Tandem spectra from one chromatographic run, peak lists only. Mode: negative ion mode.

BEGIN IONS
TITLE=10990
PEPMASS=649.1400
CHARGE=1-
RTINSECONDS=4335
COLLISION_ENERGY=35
605.2184 999
603.3889 96
631.4307 40
627.4194 36
602.7866 36
479.4982 32
613.5474 32
527.2280 31
END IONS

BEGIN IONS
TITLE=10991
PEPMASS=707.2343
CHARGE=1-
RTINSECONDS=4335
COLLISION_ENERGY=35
539.1586 999
471.2681 973
663.2844 241
661.2184 150
495.3602 138
307.3090 89
513.3547 68
688.5537 68
670.3907 54
427.3262 46
END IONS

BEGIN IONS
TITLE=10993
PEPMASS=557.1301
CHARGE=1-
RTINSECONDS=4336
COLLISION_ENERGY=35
513.1063 999
471.3694 67
404.0607 46
469.5596 37
END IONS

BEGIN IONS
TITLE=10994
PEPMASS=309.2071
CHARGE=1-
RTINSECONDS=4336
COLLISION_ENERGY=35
291.2364 999
171.1376 149
201.1324 56
273.1317 50
251.1800 40
211.1888 40
264.9784 37
END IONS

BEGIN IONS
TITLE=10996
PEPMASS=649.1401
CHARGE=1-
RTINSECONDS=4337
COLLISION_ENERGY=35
605.2393 999
612.9803 123
631.0184 65
359.0419 36
END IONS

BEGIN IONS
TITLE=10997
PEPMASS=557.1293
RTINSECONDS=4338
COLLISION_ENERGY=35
513.2470 999
520.6547 51
471.1448 50
400.2930 35
END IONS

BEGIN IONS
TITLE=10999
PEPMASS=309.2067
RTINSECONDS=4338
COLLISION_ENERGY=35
291.3174 999
171.1649 215
273.1562 100
201.1466 88
247.1705 62
211.1587 48
265.2964 48
END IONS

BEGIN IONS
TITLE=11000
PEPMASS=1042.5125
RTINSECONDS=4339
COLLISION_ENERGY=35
1024.4551 999
721.6564 917
306.1063 687
870.9158 502
998.5355 490
1020.3615 404
974.7771 384
720.5302 371
493.5792 313
855.0815 241
END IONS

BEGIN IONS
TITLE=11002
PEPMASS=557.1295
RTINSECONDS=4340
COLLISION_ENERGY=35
513.2210 999
539.0925 73
538.0945 36
END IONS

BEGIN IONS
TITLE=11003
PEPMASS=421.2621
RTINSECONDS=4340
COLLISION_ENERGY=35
357.4084 999
375.1748 824
339.2727 573
325.3610 340
185.1692 187
403.1277 179
208.9467 112
385.4162 83
321.2990 76
337.0883 74
END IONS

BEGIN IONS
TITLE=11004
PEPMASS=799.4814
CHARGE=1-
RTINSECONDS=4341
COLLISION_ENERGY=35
753.5539 999
755.5237 113
587.0629 46
781.5469 41
702.7370 38
432.2728 36
717.0515 34
737.9685 33
765.1559 32
END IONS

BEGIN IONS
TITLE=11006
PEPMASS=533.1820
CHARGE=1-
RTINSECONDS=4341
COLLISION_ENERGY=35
497.2491 999
498.3363 939
291.3619 798
496.1752 661
515.6201 501
446.7620 497
448.9611 411
457.2126 397
501.3821 382
244.0027 380
END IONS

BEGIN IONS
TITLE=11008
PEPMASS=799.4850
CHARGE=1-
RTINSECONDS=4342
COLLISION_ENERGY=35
753.5391 999
776.0524 70
745.4448 68
772.0197 52
755.5839 42
781.3133 42
597.6762 37
475.3298 37
469.5599 36
717.1553 35
END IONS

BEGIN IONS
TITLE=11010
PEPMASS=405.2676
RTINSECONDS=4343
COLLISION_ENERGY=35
359.2899 999
341.3821 338
387.3358 88
351.6915 31
END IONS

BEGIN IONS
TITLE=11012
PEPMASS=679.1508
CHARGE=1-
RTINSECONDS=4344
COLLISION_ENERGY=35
635.2166 999
661.3923 125
369.0504 35
END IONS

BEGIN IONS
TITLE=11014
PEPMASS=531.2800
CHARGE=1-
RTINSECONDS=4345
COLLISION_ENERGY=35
249.2006 999
485.2210 870
253.2176 153
496.5253 128
285.0764 79
385.0407 76
417.0288 74
299.0219 55
304.8233 53
511.1187 53
END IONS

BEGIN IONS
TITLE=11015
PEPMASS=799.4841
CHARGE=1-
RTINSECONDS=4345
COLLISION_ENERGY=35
753.5704 999
613.3084 64
781.5579 54
451.3315 51
737.5350 46
755.3842 46
END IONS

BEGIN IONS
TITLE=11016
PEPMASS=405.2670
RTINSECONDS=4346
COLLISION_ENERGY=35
359.2104 999
341.2780 205
387.3211 114
END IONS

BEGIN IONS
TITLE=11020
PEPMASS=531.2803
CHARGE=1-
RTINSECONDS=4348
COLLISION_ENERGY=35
485.0875 999
249.2730 559
253.1196 98
495.3682 34
END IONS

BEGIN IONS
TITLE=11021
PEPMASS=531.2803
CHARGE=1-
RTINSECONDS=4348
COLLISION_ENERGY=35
486.1467 999
250.3133 432
496.5098 95
253.2260 69
514.0735 62
469.3403 35
488.3056 33
523.1069 33
END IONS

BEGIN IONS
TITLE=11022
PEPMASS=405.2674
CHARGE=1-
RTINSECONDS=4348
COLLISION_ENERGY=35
359.3224 999
341.4117 331
387.3253 69
361.1705 33
END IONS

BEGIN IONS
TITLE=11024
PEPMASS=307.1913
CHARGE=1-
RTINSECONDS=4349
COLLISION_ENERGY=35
289.2573 999
245.1968 34
235.1428 33
END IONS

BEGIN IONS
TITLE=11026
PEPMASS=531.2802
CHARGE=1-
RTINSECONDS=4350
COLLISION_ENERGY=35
485.1745 999
249.2678 694
253.0714 113
END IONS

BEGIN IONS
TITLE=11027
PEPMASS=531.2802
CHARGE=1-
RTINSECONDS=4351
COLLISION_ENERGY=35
486.1656 999
250.2175 370
249.2436 245
253.1473 51
484.9548 43
254.0892 39
END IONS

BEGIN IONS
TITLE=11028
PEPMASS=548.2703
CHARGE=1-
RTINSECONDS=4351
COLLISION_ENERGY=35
506.4130 999
516.5210 730
356.0618 600
415.7665 470
452.4413 403
530.0706 395
283.3207 382
460.5591 321
502.5308 319
285.3153 300
END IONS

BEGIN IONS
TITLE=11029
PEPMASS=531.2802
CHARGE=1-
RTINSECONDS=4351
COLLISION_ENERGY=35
487.3069 999
251.2916 435
249.2453 420
250.2333 374
485.3012 122
255.1153 110
497.3054 91
496.0823 90
489.3846 76
514.7886 73
END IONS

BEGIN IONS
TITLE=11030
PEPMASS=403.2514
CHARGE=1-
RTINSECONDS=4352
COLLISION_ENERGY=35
357.3087 999
339.3292 546
384.9871 307
371.2081 273
359.2024 126
299.1757 86
367.2992 82
217.0444 77
185.0710 61
333.1249 61
END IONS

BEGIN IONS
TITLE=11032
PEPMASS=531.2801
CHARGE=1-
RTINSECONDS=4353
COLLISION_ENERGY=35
486.1264 999
250.2245 569
249.1880 381
485.2476 225
253.1043 127
254.1914 33
END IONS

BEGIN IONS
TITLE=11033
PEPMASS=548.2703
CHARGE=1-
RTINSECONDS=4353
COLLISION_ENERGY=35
530.3126 999
503.7033 340
474.0063 317
502.1362 273
488.7803 211
516.2467 188
492.2333 180
488.0904 177
295.0540 152
525.9481 133
END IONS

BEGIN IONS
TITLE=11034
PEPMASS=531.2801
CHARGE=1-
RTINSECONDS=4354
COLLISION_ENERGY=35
487.3366 999
486.6812 614
249.2409 429
251.1901 371
250.2157 352
254.1363 83
485.1951 81
252.9164 53
514.7513 44
329.2834 43
END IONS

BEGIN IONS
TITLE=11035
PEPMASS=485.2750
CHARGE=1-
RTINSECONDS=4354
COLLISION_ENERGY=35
249.2704 999
253.0398 142
END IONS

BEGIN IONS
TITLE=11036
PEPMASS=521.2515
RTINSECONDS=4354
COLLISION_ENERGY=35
503.4946 999
484.9616 468
447.4039 383
483.5638 263
417.2661 194
383.2621 171
255.0533 112
429.3762 111
376.0897 101
493.5540 85
END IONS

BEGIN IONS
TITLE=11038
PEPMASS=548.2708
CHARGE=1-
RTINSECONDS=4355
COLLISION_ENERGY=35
480.7688 999
457.8855 899
504.7364 694
461.3688 658
446.6736 586
421.1949 526
381.2003 470
502.0986 407
531.3099 311
475.9512 232
END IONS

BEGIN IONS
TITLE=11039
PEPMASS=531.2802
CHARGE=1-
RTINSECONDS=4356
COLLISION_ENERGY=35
487.1776 999
249.2463 281
251.2877 267
250.3001 201
486.3611 130
255.2011 41
254.0600 38
515.2552 36
484.8036 31
376.1450 30
END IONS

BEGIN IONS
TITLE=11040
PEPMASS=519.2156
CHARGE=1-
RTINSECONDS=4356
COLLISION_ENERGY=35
503.4504 999
475.3356 386
377.3221 362
249.1335 290
379.2926 248
370.2092 232
367.9743 198
429.1448 193
493.4135 171
447.1919 127
END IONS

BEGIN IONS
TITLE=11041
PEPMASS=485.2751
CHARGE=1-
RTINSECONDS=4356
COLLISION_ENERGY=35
253.1104 999
235.0748 183
469.3149 62
280.2332 51
161.0918 51
429.1752 46
441.1460 35
470.4056 34
231.2876 33
439.2019 30
END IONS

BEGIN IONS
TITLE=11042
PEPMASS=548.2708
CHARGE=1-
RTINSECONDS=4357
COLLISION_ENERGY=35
503.2107 999
445.1525 740
385.2532 628
531.5187 579
505.3243 579
365.3040 542
401.2803 509
293.1371 504
530.3199 431
471.4706 389
END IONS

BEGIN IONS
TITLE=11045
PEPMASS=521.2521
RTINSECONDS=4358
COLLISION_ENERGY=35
477.3857 999
157.1977 73
343.2156 65
503.5098 56
429.2333 37
249.2146 37
END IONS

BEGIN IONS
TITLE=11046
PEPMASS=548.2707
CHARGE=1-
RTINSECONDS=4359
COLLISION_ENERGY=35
513.1716 999
531.1953 939
505.1881 868
255.2681 683
299.0333 619
488.1381 545
503.1295 425
521.2150 410
489.3280 346
464.8492 284
END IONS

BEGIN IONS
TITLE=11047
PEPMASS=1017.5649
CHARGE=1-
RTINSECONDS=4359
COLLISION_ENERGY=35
808.2513 999
962.2843 353
999.5828 246
432.3041 185
END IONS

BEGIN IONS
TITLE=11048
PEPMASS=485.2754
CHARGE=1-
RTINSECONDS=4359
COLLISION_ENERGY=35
249.2321 999
250.2784 376
253.1835 137
235.0305 55
254.1252 31
END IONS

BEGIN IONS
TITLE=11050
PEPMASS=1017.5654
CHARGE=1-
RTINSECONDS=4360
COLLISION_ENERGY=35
973.2511 999
980.0001 371
939.0908 157
741.8646 146
871.1577 141
END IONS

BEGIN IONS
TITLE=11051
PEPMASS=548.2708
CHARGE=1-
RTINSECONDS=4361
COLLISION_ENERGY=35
531.0008 999
417.1318 548
529.2829 539
455.2431 426
405.0224 346
505.2477 297
531.6878 285
322.8051 255
444.0413 230
487.0463 224
END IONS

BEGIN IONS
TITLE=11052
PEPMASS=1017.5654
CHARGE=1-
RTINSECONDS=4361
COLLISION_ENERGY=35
847.0283 999
530.6874 587
563.6921 587
756.4442 559
860.6686 510
692.5265 411
811.1918 409
711.8169 335
928.4453 307
869.2682 302
END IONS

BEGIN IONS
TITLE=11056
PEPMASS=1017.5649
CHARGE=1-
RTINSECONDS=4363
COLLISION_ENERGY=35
932.8318 999
917.6451 735
308.1235 676
602.7582 619
849.7821 573
892.9781 422
861.7990 395
415.3932 351
854.9020 296
973.4388 260
END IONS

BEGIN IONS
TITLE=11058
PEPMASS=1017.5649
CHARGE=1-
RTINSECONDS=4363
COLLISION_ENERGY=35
671.6836 999
522.4353 744
884.9463 575
972.2030 574
958.9854 445
704.0090 342
END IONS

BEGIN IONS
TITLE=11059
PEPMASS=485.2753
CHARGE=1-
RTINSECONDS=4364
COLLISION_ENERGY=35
249.1707 999
253.1480 197
254.1284 43
235.0779 41
END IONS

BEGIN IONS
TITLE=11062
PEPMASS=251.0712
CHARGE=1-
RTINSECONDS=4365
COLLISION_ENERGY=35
208.1219 999
223.0526 740
207.1079 579
222.1718 441
205.0457 280
181.1062 129
209.1432 101
224.0938 82
192.9783 81
233.0475 72
END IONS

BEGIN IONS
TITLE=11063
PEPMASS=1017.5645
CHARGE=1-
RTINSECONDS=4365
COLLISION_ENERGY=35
972.9934 999
841.3660 919
552.4816 422
415.1371 387
730.8127 352
767.8298 296
919.2047 202
END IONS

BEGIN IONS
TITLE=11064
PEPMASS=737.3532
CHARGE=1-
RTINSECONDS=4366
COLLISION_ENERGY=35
251.2049 999
690.7009 59
381.2468 48
635.5385 35
END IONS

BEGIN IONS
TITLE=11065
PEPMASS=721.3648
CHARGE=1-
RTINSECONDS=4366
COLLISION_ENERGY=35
675.3080 999
397.2884 91
END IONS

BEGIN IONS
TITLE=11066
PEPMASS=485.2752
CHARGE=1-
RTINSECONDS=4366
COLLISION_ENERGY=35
249.2167 999
250.2090 262
253.0429 126
235.1422 38
END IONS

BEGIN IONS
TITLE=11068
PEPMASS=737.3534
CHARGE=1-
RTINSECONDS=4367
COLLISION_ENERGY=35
251.1888 999
645.2847 111
400.1647 71
649.0828 60
715.6076 41
719.1549 39
407.4889 37
637.3781 35
615.5623 34
307.0762 32
END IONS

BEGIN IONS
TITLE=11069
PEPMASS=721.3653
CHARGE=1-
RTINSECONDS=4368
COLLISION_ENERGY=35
675.1841 999
397.2090 122
END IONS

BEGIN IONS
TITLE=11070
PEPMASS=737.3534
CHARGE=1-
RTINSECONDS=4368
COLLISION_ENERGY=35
251.0624 999
252.2036 634
706.6111 173
604.4485 108
692.6602 92
718.3308 88
691.3115 79
719.7546 71
700.4689 68
678.4670 64
END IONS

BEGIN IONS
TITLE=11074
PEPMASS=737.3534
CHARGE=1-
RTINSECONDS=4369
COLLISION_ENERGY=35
251.1236 999
485.2950 32
END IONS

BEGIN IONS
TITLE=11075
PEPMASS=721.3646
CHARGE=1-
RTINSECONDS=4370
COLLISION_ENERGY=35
675.2700 999
397.1885 141
END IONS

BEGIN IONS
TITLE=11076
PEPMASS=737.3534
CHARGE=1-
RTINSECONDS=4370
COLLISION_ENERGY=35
252.1956 999
251.1757 770
692.1297 230
684.3023 203
658.4889 155
706.4933 150
665.0295 143
677.4067 130
575.8065 126
711.2094 121
END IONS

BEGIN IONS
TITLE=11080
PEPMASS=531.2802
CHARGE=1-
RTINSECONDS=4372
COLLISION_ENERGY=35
485.0643 999
249.1946 746
253.1951 126
END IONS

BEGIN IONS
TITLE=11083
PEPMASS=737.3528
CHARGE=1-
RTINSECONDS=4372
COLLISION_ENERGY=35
251.1142 999
252.0892 538
719.9185 217
486.4531 148
721.6813 144
469.4290 97
387.4103 67
675.6127 67
349.0721 59
326.9951 57
END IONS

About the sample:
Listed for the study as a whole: Petroselinum crispum, blank sample
Mass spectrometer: LTQ-FT (Thermo Fisher Scientific)
Sample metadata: treatment: cultivation shelf grown; organism: Petroselinum crispum; tissue: shoot; cultivar: Paramount
Title: LC-MS analysis of parsley
